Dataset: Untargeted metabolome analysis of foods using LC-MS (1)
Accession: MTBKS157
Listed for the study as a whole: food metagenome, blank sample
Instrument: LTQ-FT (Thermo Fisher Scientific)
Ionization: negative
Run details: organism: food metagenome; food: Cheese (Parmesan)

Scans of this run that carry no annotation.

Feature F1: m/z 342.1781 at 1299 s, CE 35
-----
> mz[113.127]=11.2
> mz[120.072]=15.5
> mz[128.133]=23.8
> mz[146.037]=56.7
> mz[158.970]=20.7
> mz[191.049]=10.9
> mz[225.915]=17.7
> mz[229.106]=35.9
> mz[242.039]=13.2
> mz[268.162]=28.4
> mz[274.123]=90.7
> mz[284.103]=15.4
> mz[297.841]=100.0
> mz[299.068]=32.4
> mz[304.242]=88.0
> mz[306.163]=71.9
> mz[307.181]=13.4
> mz[324.377]=51.2
-----

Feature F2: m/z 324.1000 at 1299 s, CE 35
-----
> mz[114.045]=2.8
> mz[179.979]=2.9
> mz[209.211]=3.4
> mz[227.073]=4.5
> mz[249.204]=3.0
> mz[256.293]=4.8
> mz[266.157]=13.2
> mz[280.269]=2.2
> mz[288.212]=100.0
> mz[306.288]=7.4
-----

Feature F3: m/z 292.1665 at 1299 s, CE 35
-----
> mz[144.016]=100.0
> mz[145.131]=33.8
> mz[147.049]=36.5
> mz[156.019]=4.3
> mz[164.066]=40.7
> mz[179.998]=3.1
> mz[200.113]=6.8
> mz[201.090]=2.3
> mz[202.144]=12.3
> mz[232.127]=5.0
> mz[242.213]=5.7
> mz[244.163]=7.9
> mz[248.247]=52.1
> mz[256.185]=3.9
> mz[275.197]=41.8
-----

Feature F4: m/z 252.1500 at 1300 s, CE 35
-----
> mz[210.058]=100.0
> mz[235.094]=27.2
-----

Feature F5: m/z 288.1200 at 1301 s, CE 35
-----
> mz[109.952]=47.2
> mz[124.028]=18.6
> mz[127.047]=49.3
> mz[142.186]=47.5
> mz[151.059]=52.5
> mz[159.141]=39.4
> mz[172.070]=42.6
> mz[189.986]=15.5
> mz[196.237]=19.5
> mz[198.092]=63.1
> mz[202.990]=14.0
> mz[217.072]=17.9
> mz[220.118]=98.3
> mz[241.989]=30.4
> mz[244.031]=100.0
> mz[252.209]=93.3
> mz[258.154]=70.6
> mz[269.156]=73.0
-----

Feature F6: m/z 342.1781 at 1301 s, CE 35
-----
> mz[127.907]=77.9
> mz[147.051]=31.3
> mz[154.072]=29.5
> mz[208.857]=61.7
> mz[210.959]=21.6
> mz[226.132]=22.5
> mz[227.082]=72.9
> mz[229.814]=16.2
> mz[274.062]=100.0
> mz[282.303]=21.3
> mz[284.129]=91.7
> mz[294.016]=56.9
> mz[295.954]=30.9
> mz[298.023]=74.5
> mz[304.246]=50.3
> mz[306.100]=58.5
> mz[324.345]=60.3
> mz[333.287]=18.9
-----

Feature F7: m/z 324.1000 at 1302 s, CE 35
-----
> mz[128.079]=2.8
> mz[207.997]=2.0
> mz[209.048]=9.1
> mz[227.126]=2.9
> mz[236.829]=2.3
> mz[256.122]=3.9
> mz[266.187]=31.6
> mz[278.126]=4.1
> mz[288.109]=100.0
> mz[294.251]=2.5
> mz[295.840]=2.1
> mz[306.338]=3.1
-----

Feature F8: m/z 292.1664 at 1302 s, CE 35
-----
> mz[102.969]=8.3
> mz[143.993]=100.0
> mz[145.114]=68.8
> mz[146.949]=53.4
> mz[164.058]=57.4
> mz[180.063]=5.4
> mz[200.181]=15.2
> mz[202.036]=13.4
> mz[223.979]=4.4
> mz[231.023]=6.5
> mz[231.793]=5.9
> mz[242.210]=14.9
> mz[244.131]=18.9
> mz[246.179]=5.5
> mz[248.131]=73.6
> mz[256.106]=11.5
> mz[274.274]=7.4
> mz[275.212]=53.7
-----

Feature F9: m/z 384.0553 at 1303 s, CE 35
-----
> mz[221.907]=47.2
> mz[252.841]=16.7
> mz[258.116]=11.4
> mz[268.332]=18.5
> mz[286.223]=8.1
> mz[294.017]=100.0
> mz[296.073]=11.4
> mz[299.939]=7.1
> mz[324.237]=7.0
> mz[338.023]=40.3
> mz[339.257]=21.4
> mz[340.195]=13.2
> mz[342.238]=7.1
> mz[345.756]=27.6
> mz[347.142]=40.7
> mz[348.031]=41.4
> mz[354.219]=24.0
> mz[366.172]=41.2
-----

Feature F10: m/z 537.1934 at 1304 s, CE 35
-----
> mz[219.920]=12.1
> mz[226.152]=4.2
> mz[326.909]=2.0
> mz[344.982]=18.7
> mz[376.090]=3.3
> mz[418.140]=3.6
> mz[436.139]=100.0
> mz[446.387]=2.2
> mz[447.086]=5.0
-----

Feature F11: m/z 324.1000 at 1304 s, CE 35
-----
> mz[127.994]=2.5
> mz[212.039]=2.7
> mz[266.279]=13.4
> mz[277.272]=2.4
> mz[280.280]=3.7
> mz[288.161]=100.0
> mz[306.262]=7.5
-----

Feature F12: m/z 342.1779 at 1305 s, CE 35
-----
> mz[128.011]=51.0
> mz[146.008]=26.9
> mz[187.997]=14.3
> mz[213.053]=14.5
> mz[216.009]=7.1
> mz[226.233]=19.8
> mz[226.895]=9.6
> mz[230.244]=38.0
> mz[238.142]=6.2
> mz[252.023]=9.7
> mz[257.192]=7.9
> mz[271.009]=6.5
> mz[274.053]=24.9
> mz[278.145]=11.2
> mz[284.203]=10.3
> mz[298.135]=29.3
> mz[304.236]=16.8
> mz[324.209]=100.0
-----

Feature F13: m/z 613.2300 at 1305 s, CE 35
-----
> mz[288.146]=8.4
> mz[324.102]=100.0
> mz[384.198]=2.6
> mz[422.201]=2.5
> mz[448.349]=2.1
> mz[480.988]=2.9
> mz[497.434]=3.5
> mz[512.655]=6.9
> mz[514.705]=2.2
> mz[523.422]=3.1
> mz[537.229]=2.3
> mz[549.379]=3.9
> mz[566.799]=3.7
> mz[576.645]=7.2
> mz[595.437]=3.3
-----

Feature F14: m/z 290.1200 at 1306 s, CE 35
-----
> mz[127.993]=16.2
> mz[131.075]=4.4
> mz[161.884]=3.2
> mz[170.103]=4.2
> mz[174.907]=3.1
> mz[177.938]=4.5
> mz[187.923]=5.1
> mz[199.074]=8.6
> mz[200.089]=29.0
> mz[201.112]=4.3
> mz[218.755]=2.9
> mz[221.955]=9.0
> mz[230.138]=6.1
> mz[232.084]=14.1
> mz[244.238]=100.0
> mz[246.211]=19.1
> mz[254.298]=3.4
> mz[272.340]=11.8
-----

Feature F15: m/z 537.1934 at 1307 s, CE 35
-----
> mz[219.982]=10.1
> mz[226.129]=4.4
> mz[344.943]=22.4
> mz[387.264]=2.3
> mz[418.201]=4.1
> mz[436.182]=100.0
> mz[446.856]=6.5
-----

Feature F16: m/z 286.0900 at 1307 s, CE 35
-----
> mz[109.032]=2.2
> mz[110.021]=9.9
> mz[145.962]=2.7
> mz[148.934]=31.4
> mz[154.039]=29.3
> mz[158.049]=45.9
> mz[172.166]=2.1
> mz[177.030]=60.4
> mz[188.017]=10.4
> mz[194.123]=18.1
> mz[206.011]=9.9
> mz[224.926]=5.5
> mz[242.161]=35.8
> mz[249.981]=2.1
> mz[268.003]=100.0
> mz[269.141]=2.1
-----

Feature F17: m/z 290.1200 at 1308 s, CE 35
-----
> mz[125.828]=3.7
> mz[127.905]=7.0
> mz[139.057]=6.1
> mz[170.044]=10.9
> mz[199.924]=19.8
> mz[201.006]=5.4
> mz[215.972]=12.3
> mz[220.974]=6.9
> mz[228.183]=4.8
> mz[230.053]=20.8
> mz[232.040]=10.1
> mz[242.963]=5.9
> mz[244.178]=100.0
> mz[246.189]=16.9
> mz[252.182]=8.1
> mz[252.989]=8.8
> mz[254.104]=14.8
> mz[255.091]=5.0
-----

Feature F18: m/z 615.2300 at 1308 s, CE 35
-----
> mz[288.128]=8.4
> mz[290.316]=10.2
> mz[324.024]=35.2
> mz[325.934]=100.0
> mz[406.227]=3.6
> mz[449.416]=3.9
> mz[480.731]=5.1
> mz[485.536]=4.8
> mz[517.261]=2.6
> mz[556.971]=4.6
> mz[569.095]=2.9
> mz[570.037]=2.6
> mz[577.037]=12.6
> mz[579.300]=10.8
> mz[580.005]=7.6
> mz[581.401]=4.3
> mz[597.513]=3.3
-----

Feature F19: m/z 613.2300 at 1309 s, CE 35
-----
> mz[288.056]=7.8
> mz[324.020]=100.0
> mz[344.101]=2.5
> mz[436.389]=2.8
> mz[458.283]=2.2
> mz[463.524]=3.6
> mz[483.972]=2.4
> mz[524.779]=3.0
> mz[555.124]=2.4
> mz[567.327]=6.5
> mz[568.010]=3.6
> mz[576.693]=13.0
-----

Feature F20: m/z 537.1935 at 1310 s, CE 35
-----
> mz[219.982]=12.2
> mz[226.131]=7.0
> mz[345.024]=21.5
> mz[376.222]=2.2
> mz[387.014]=4.2
> mz[418.213]=6.3
> mz[436.265]=100.0
> mz[446.768]=8.1
-----

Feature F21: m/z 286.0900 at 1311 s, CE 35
-----
> mz[108.966]=3.3
> mz[110.034]=9.8
> mz[145.988]=2.2
> mz[148.034]=2.3
> mz[149.061]=27.9
> mz[154.059]=33.1
> mz[158.083]=52.0
> mz[166.205]=2.4
> mz[176.092]=5.8
> mz[177.122]=55.2
> mz[187.972]=6.9
> mz[194.068]=18.1
> mz[206.073]=4.9
> mz[218.019]=3.1
> mz[225.087]=6.3
> mz[242.107]=29.2
> mz[250.057]=3.8
> mz[268.034]=100.0
-----

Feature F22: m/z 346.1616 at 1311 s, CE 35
-----
> mz[104.037]=3.5
> mz[163.892]=2.5
> mz[187.064]=2.3
> mz[199.209]=4.8
> mz[217.158]=4.3
> mz[223.246]=4.8
> mz[241.227]=19.1
> mz[255.957]=2.4
> mz[259.179]=22.2
> mz[266.258]=5.8
> mz[278.155]=7.2
> mz[284.300]=6.1
> mz[286.190]=22.5
> mz[298.256]=22.6
> mz[302.172]=2.8
> mz[310.149]=6.1
> mz[316.155]=25.5
> mz[328.290]=100.0
-----

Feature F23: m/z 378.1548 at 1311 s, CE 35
-----
> mz[145.129]=15.3
> mz[154.056]=34.0
> mz[214.050]=7.1
> mz[223.072]=10.4
> mz[227.212]=28.2
> mz[249.909]=9.5
> mz[259.015]=11.8
> mz[262.074]=12.7
> mz[266.128]=64.7
> mz[288.047]=68.7
> mz[320.214]=52.1
> mz[331.980]=56.9
> mz[333.164]=15.2
> mz[334.332]=100.0
> mz[334.938]=7.3
> mz[340.289]=13.1
> mz[342.079]=35.2
> mz[360.152]=28.1
-----

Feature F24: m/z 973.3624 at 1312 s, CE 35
-----
> mz[537.195]=4.1
> mz[579.391]=3.1
> mz[597.375]=37.9
> mz[698.277]=100.0
> mz[823.582]=4.8
> mz[883.298]=47.3
-----

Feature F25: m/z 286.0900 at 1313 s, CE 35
-----
> mz[109.068]=4.3
> mz[110.072]=8.7
> mz[135.876]=2.5
> mz[148.965]=26.9
> mz[154.061]=30.2
> mz[158.060]=71.8
> mz[173.150]=2.5
> mz[177.107]=70.6
> mz[188.018]=10.8
> mz[194.129]=19.8
> mz[206.061]=10.4
> mz[225.034]=6.0
> mz[226.073]=2.1
> mz[228.065]=2.6
> mz[239.991]=3.2
> mz[242.105]=43.7
> mz[268.132]=100.0
> mz[269.232]=4.5
-----

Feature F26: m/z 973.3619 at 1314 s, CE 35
-----
> mz[537.379]=4.2
> mz[579.246]=2.0
> mz[597.198]=28.4
> mz[698.337]=100.0
> mz[823.293]=3.7
> mz[883.306]=48.5
-----

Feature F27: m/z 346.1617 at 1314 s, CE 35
-----
> mz[127.997]=2.5
> mz[199.215]=3.0
> mz[217.161]=4.2
> mz[223.236]=2.4
> mz[238.266]=3.9
> mz[241.217]=20.0
> mz[242.197]=4.4
> mz[259.228]=36.7
> mz[266.235]=10.2
> mz[278.223]=14.8
> mz[284.298]=7.1
> mz[286.112]=20.4
> mz[288.060]=2.8
> mz[298.241]=22.6
> mz[301.920]=2.2
> mz[310.196]=7.5
> mz[316.201]=16.5
> mz[328.148]=100.0
-----

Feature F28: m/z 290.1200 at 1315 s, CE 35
-----
> mz[128.829]=3.6
> mz[148.983]=6.2
> mz[170.077]=5.3
> mz[181.142]=3.3
> mz[199.042]=4.8
> mz[200.087]=10.9
> mz[202.080]=2.8
> mz[212.157]=3.0
> mz[229.910]=14.0
> mz[232.137]=19.7
> mz[244.173]=100.0
> mz[245.000]=7.4
> mz[246.003]=12.7
> mz[253.932]=12.0
> mz[254.819]=4.4
> mz[269.984]=4.9
> mz[272.277]=18.0
> mz[273.018]=4.8
-----

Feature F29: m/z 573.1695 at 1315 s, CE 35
-----
> mz[226.086]=2.4
> mz[269.052]=2.4
> mz[319.384]=4.3
> mz[384.319]=4.1
> mz[426.943]=6.6
> mz[442.212]=2.8
> mz[483.083]=2.5
> mz[503.930]=2.2
> mz[521.415]=2.7
> mz[526.916]=14.1
> mz[528.265]=13.9
> mz[531.343]=5.0
> mz[535.562]=4.4
> mz[537.215]=100.0
> mz[554.409]=12.6
> mz[555.477]=4.9
-----

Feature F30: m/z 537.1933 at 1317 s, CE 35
-----
> mz[219.982]=17.9
> mz[221.086]=3.6
> mz[269.056]=4.0
> mz[344.989]=12.6
> mz[346.053]=10.7
> mz[377.372]=2.9
> mz[387.074]=3.4
> mz[388.324]=3.5
> mz[419.341]=4.7
> mz[424.241]=2.6
> mz[436.259]=64.6
> mz[437.287]=100.0
> mz[447.839]=7.5
> mz[460.307]=2.3
> mz[463.117]=3.9
> mz[475.365]=2.2
> mz[502.124]=7.8
> mz[519.016]=5.4
-----

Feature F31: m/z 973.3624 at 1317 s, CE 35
-----
> mz[579.224]=2.7
> mz[597.230]=46.4
> mz[698.244]=100.0
> mz[823.461]=2.7
> mz[883.339]=41.1
-----

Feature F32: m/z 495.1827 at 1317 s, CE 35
-----
> mz[185.865]=8.2
> mz[201.882]=8.5
> mz[219.841]=35.9
> mz[258.166]=8.7
> mz[284.697]=7.0
> mz[345.097]=100.0
> mz[366.225]=4.8
> mz[379.172]=9.7
> mz[389.966]=5.4
> mz[394.187]=90.9
> mz[404.774]=52.5
> mz[405.427]=10.8
> mz[437.218]=18.3
> mz[449.071]=11.1
> mz[451.056]=7.6
> mz[458.995]=7.2
> mz[472.410]=17.2
> mz[478.551]=5.7
-----

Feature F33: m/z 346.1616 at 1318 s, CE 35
-----
> mz[103.916]=3.1
> mz[199.106]=4.6
> mz[238.220]=2.8
> mz[241.208]=24.5
> mz[242.109]=4.0
> mz[256.078]=5.5
> mz[259.133]=38.2
> mz[266.249]=8.8
> mz[278.052]=7.8
> mz[282.218]=3.7
> mz[284.130]=14.7
> mz[286.233]=26.1
> mz[298.200]=23.5
> mz[300.072]=3.6
> mz[302.202]=3.6
> mz[310.173]=13.1
> mz[316.127]=13.0
> mz[328.154]=100.0
-----

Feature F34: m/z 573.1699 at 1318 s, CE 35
-----
> mz[245.123]=3.6
> mz[356.360]=2.5
> mz[372.330]=16.5
> mz[382.178]=2.8
> mz[458.291]=2.0
> mz[504.665]=4.0
> mz[513.047]=2.5
> mz[527.164]=9.0
> mz[528.259]=3.2
> mz[535.186]=2.6
> mz[537.148]=100.0
> mz[538.468]=5.2
> mz[554.292]=9.7
> mz[555.506]=4.1
-----

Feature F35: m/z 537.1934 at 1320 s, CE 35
-----
> mz[219.767]=8.9
> mz[220.958]=5.8
> mz[226.105]=7.4
> mz[227.191]=5.9
> mz[316.213]=5.1
> mz[345.248]=14.7
> mz[346.219]=15.5
> mz[391.259]=4.7
> mz[401.356]=2.1
> mz[419.226]=2.8
> mz[436.201]=46.8
> mz[437.195]=100.0
> mz[446.972]=2.4
> mz[447.984]=9.1
> mz[470.206]=2.1
> mz[500.375]=2.8
-----

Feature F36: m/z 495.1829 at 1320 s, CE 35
-----
> mz[183.880]=10.4
> mz[220.006]=30.9
> mz[226.072]=8.5
> mz[284.971]=7.3
> mz[344.937]=100.0
> mz[366.206]=6.1
> mz[379.032]=13.7
> mz[380.177]=10.2
> mz[394.153]=70.6
> mz[404.852]=70.9
> mz[417.366]=6.7
> mz[420.387]=8.4
> mz[435.275]=9.7
> mz[437.262]=15.9
> mz[449.205]=20.7
> mz[451.315]=6.7
> mz[477.189]=6.6
> mz[478.265]=13.5
-----

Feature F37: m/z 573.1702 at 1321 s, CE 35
-----
> mz[185.991]=2.9
> mz[266.884]=2.1
> mz[336.332]=3.7
> mz[425.358]=3.2
> mz[444.232]=2.2
> mz[505.215]=2.4
> mz[526.580]=2.4
> mz[527.352]=3.6
> mz[529.442]=2.7
> mz[534.972]=7.5
> mz[537.157]=100.0
> mz[554.633]=5.2
-----

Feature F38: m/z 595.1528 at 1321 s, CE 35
-----
> mz[223.782]=3.4
> mz[230.937]=4.9
> mz[398.137]=16.4
> mz[403.108]=10.4
> mz[433.306]=4.8
> mz[434.127]=28.7
> mz[466.449]=5.9
> mz[494.130]=100.0
> mz[505.066]=7.7
> mz[509.998]=5.9
> mz[527.159]=5.7
> mz[536.937]=12.7
> mz[548.862]=4.9
> mz[556.330]=10.5
> mz[557.509]=4.7
> mz[559.556]=3.9
> mz[576.260]=13.7
> mz[577.251]=11.0
-----

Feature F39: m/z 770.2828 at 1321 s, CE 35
-----
> mz[334.130]=7.1
> mz[394.288]=41.5
> mz[495.183]=100.0
> mz[620.193]=2.9
> mz[680.287]=22.4
> mz[722.179]=6.6
> mz[723.904]=2.1
> mz[753.671]=5.3
-----

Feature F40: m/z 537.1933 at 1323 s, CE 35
-----
> mz[220.082]=11.1
> mz[221.088]=3.6
> mz[226.037]=11.7
> mz[227.128]=8.6
> mz[344.818]=24.7
> mz[346.062]=14.1
> mz[376.396]=3.8
> mz[407.065]=3.7
> mz[409.980]=4.6
> mz[418.165]=4.2
> mz[436.087]=83.9
> mz[437.222]=100.0
> mz[446.816]=13.7
> mz[447.846]=8.3
> mz[492.033]=10.2
> mz[501.851]=4.6
> mz[519.584]=6.1
> mz[520.246]=5.7
-----

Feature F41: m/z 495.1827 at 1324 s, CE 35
-----
> mz[183.978]=9.0
> mz[219.953]=65.3
> mz[225.070]=9.3
> mz[267.032]=8.3
> mz[285.062]=10.7
> mz[344.893]=77.6
> mz[366.074]=12.9
> mz[370.228]=7.6
> mz[374.225]=6.0
> mz[379.142]=24.0
> mz[394.243]=100.0
> mz[404.819]=92.2
> mz[431.366]=6.9
> mz[435.103]=9.0
> mz[437.148]=16.7
> mz[459.112]=18.8
> mz[476.341]=7.7
> mz[477.492]=15.0
-----

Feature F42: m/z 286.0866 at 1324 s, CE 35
-----
> mz[149.150]=19.6
> mz[150.007]=23.4
> mz[154.202]=58.9
> mz[158.005]=75.2
> mz[176.035]=46.8
> mz[176.908]=39.8
> mz[198.163]=27.7
> mz[216.927]=38.9
> mz[220.026]=88.7
> mz[226.123]=26.9
> mz[230.018]=22.9
> mz[242.189]=27.6
> mz[244.022]=83.6
> mz[245.153]=22.4
> mz[252.025]=82.7
> mz[252.836]=30.9
> mz[257.315]=49.2
> mz[270.209]=100.0
-----

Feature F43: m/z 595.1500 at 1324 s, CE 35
-----
> mz[286.144]=4.3
> mz[397.760]=4.7
> mz[398.397]=10.9
> mz[434.123]=12.2
> mz[440.382]=8.1
> mz[442.977]=3.5
> mz[447.174]=5.2
> mz[448.055]=6.3
> mz[481.438]=3.3
> mz[483.435]=5.3
> mz[494.103]=100.0
> mz[527.244]=12.7
> mz[534.124]=6.1
> mz[537.297]=10.1
> mz[549.054]=6.0
> mz[549.782]=8.3
> mz[558.536]=19.7
> mz[577.512]=3.5
-----

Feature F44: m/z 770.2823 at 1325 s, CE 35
-----
> mz[334.218]=2.0
> mz[394.295]=30.4
> mz[495.258]=100.0
> mz[620.257]=2.0
> mz[623.405]=3.6
> mz[680.240]=62.9
> mz[685.937]=3.7
> mz[724.089]=17.2
> mz[732.200]=3.6
-----

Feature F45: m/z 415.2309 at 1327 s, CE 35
-----
> mz[127.893]=7.9
> mz[241.190]=100.0
> mz[284.168]=80.7
> mz[325.099]=4.6
> mz[347.146]=3.2
> mz[369.060]=5.1
> mz[373.319]=2.9
> mz[379.118]=4.1
> mz[380.350]=2.5
> mz[397.381]=51.1
> mz[398.318]=2.9
-----

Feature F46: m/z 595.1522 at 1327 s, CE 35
-----
> mz[176.853]=5.8
> mz[231.027]=5.0
> mz[345.080]=13.8
> mz[387.471]=3.3
> mz[398.177]=18.5
> mz[403.352]=3.2
> mz[414.070]=4.7
> mz[415.232]=4.9
> mz[434.129]=15.4
> mz[460.326]=3.2
> mz[484.362]=5.3
> mz[494.306]=100.0
> mz[537.280]=9.2
> mz[548.861]=16.2
> mz[557.367]=12.8
> mz[558.277]=5.5
> mz[559.268]=5.9
> mz[565.376]=5.3
-----

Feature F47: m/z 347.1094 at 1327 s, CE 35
-----
> mz[127.969]=27.3
> mz[145.908]=14.1
> mz[196.147]=3.2
> mz[200.131]=20.1
> mz[218.143]=19.0
> mz[238.014]=2.4
> mz[239.094]=23.4
> mz[257.057]=8.8
> mz[259.118]=9.7
> mz[260.069]=7.7
> mz[279.167]=5.7
> mz[286.987]=5.5
> mz[299.234]=2.9
> mz[301.046]=4.5
> mz[311.127]=2.6
> mz[316.296]=8.9
> mz[328.307]=27.7
> mz[329.204]=100.0
-----

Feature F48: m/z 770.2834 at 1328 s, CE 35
-----
> mz[274.229]=5.6
> mz[334.308]=3.2
> mz[369.321]=5.2
> mz[394.266]=38.0
> mz[495.179]=100.0
> mz[620.163]=3.4
> mz[623.391]=2.9
> mz[680.173]=39.2
> mz[752.497]=4.7
-----

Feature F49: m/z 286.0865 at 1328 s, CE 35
-----
> mz[105.090]=13.0
> mz[141.835]=10.6
> mz[158.032]=33.7
> mz[160.026]=16.1
> mz[177.066]=17.4
> mz[182.990]=16.4
> mz[199.046]=16.0
> mz[200.090]=9.9
> mz[219.906]=100.0
> mz[227.182]=14.8
> mz[230.030]=11.2
> mz[242.050]=17.1
> mz[244.270]=42.3
> mz[248.112]=17.2
> mz[252.023]=18.8
> mz[253.011]=11.6
> mz[270.160]=42.4
> mz[271.019]=9.9
-----

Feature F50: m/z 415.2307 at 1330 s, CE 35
-----
> mz[128.034]=7.3
> mz[172.993]=2.7
> mz[197.227]=3.0
> mz[241.210]=100.0
> mz[242.159]=2.7
> mz[284.179]=62.1
> mz[397.228]=31.3
-----

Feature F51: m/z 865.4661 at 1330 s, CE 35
-----
> mz[359.965]=5.7
> mz[417.202]=14.0
> mz[433.346]=8.9
> mz[540.356]=23.2
> mz[655.811]=15.4
> mz[735.947]=3.4
> mz[749.676]=20.5
> mz[767.560]=25.6
> mz[774.862]=14.0
> mz[799.854]=6.5
> mz[818.942]=17.9
> mz[820.612]=12.0
> mz[829.701]=100.0
-----

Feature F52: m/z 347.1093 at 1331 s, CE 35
-----
> mz[127.995]=35.5
> mz[146.060]=12.3
> mz[200.044]=23.6
> mz[218.239]=14.6
> mz[238.271]=3.6
> mz[239.080]=22.0
> mz[241.166]=6.3
> mz[243.047]=2.7
> mz[257.089]=11.9
> mz[259.168]=7.4
> mz[279.154]=4.1
> mz[299.140]=3.2
> mz[303.130]=3.3
> mz[311.039]=9.9
> mz[316.342]=4.1
> mz[328.330]=24.2
> mz[329.245]=100.0
> mz[330.173]=3.1
-----

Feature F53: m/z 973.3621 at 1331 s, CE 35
-----
> mz[537.578]=3.6
> mz[597.282]=30.2
> mz[598.310]=32.3
> mz[698.256]=100.0
> mz[699.332]=68.9
> mz[824.647]=3.5
> mz[883.304]=43.0
> mz[884.323]=61.0
> mz[955.716]=4.5
-----

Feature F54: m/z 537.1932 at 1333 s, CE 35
-----
> mz[184.123]=2.8
> mz[219.991]=21.0
> mz[226.083]=9.5
> mz[316.222]=2.1
> mz[345.078]=33.3
> mz[376.262]=4.1
> mz[387.205]=4.6
> mz[418.223]=3.9
> mz[421.437]=3.3
> mz[436.269]=100.0
> mz[446.891]=12.3
-----

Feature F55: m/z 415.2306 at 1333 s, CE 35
-----
> mz[127.920]=6.4
> mz[197.136]=2.5
> mz[241.214]=100.0
> mz[242.173]=2.3
> mz[284.250]=73.1
> mz[397.298]=36.3
-----

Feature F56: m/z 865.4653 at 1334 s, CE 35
-----
> mz[356.341]=2.6
> mz[416.300]=5.3
> mz[637.199]=5.1
> mz[712.969]=4.6
> mz[747.495]=3.6
> mz[785.553]=5.5
> mz[810.717]=2.1
> mz[829.546]=100.0
-----

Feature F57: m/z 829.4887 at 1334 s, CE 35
-----
> mz[639.482]=6.8
> mz[785.658]=100.0
> mz[811.352]=2.5
-----

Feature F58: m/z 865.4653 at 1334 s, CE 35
-----
> mz[416.308]=5.7
> mz[539.126]=4.2
> mz[549.692]=14.7
> mz[652.067]=5.6
> mz[704.137]=14.3
> mz[715.351]=20.2
> mz[721.104]=14.0
> mz[740.291]=8.9
> mz[817.859]=15.1
> mz[829.547]=27.8
> mz[830.570]=100.0
> mz[847.403]=11.3
-----

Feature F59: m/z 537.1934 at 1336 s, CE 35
-----
> mz[219.828]=15.0
> mz[226.140]=4.5
> mz[243.913]=3.8
> mz[344.905]=22.4
> mz[376.187]=5.1
> mz[418.116]=4.2
> mz[421.415]=2.9
> mz[436.205]=100.0
> mz[446.834]=8.4
> mz[501.273]=2.2
> mz[519.079]=3.1
-----

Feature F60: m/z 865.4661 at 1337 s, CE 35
-----
> mz[416.953]=2.8
> mz[539.463]=2.4
> mz[660.119]=6.8
> mz[682.139]=3.2
> mz[799.324]=5.8
> mz[819.050]=8.9
> mz[829.557]=100.0
-----
